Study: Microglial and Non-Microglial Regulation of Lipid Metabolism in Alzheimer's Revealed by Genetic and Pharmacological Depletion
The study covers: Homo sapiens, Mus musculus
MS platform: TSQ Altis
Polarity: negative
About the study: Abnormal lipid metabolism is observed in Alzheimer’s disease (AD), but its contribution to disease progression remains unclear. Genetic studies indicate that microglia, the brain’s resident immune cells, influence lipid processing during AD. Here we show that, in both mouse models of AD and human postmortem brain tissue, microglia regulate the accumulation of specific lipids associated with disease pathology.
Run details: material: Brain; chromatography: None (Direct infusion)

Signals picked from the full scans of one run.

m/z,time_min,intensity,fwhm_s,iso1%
951.4,0.32,3.1e4,8,-
754.8,0.33,7.9e4,2,-
759.0,0.33,7.2e4,9,-
758.2,0.33,6.4e4,8,-
892.0,0.33,6.0e4,5,-
858.2,0.33,5.9e4,13,-
927.9,0.33,5.0e4,9,-
959.4,0.33,4.6e4,20,-
897.7,0.33,4.4e4,6,-
870.6,0.35,7.0e4,17,-
681.3,0.35,6.8e4,15,-
900.8,0.35,6.3e4,14,-
695.6,0.35,6.2e4,3,-
802.1,0.35,5.9e4,8,-
884.2,0.35,5.8e4,7,-
968.2,0.35,5.7e4,25,-
730.8,0.36,9.5e4,20,-
699.6,0.36,7.3e4,37,-
703.0,0.36,7.0e4,6,-
901.2,0.36,6.3e4,10,-
923.8,0.36,5.8e4,21,-
733.3,0.36,5.5e4,4,-
899.2,0.36,5.4e4,8,-
665.9,0.37,8.0e4,14,-
846.3,0.37,6.8e4,16,-
720.0,0.37,6.8e4,26,-
805.4,0.37,6.6e4,5,-
620.6,0.37,6.2e4,18,-
734.4,0.37,5.2e4,5,-
627.9,0.37,3.9e4,21,-
913.4,0.37,3.9e4,15,-
825.4,0.39,6.6e4,7,-
881.6,0.39,6.1e4,19,-
988.8,0.39,5.8e4,12,-
927.1,0.39,5.7e4,9,-
967.5,0.39,5.5e4,7,79
997.6,0.39,4.9e4,8,101
928.9,0.39,4.9e4,6,-
696.1,0.39,4.8e4,9,-
787.6,0.40,8.0e4,18,-
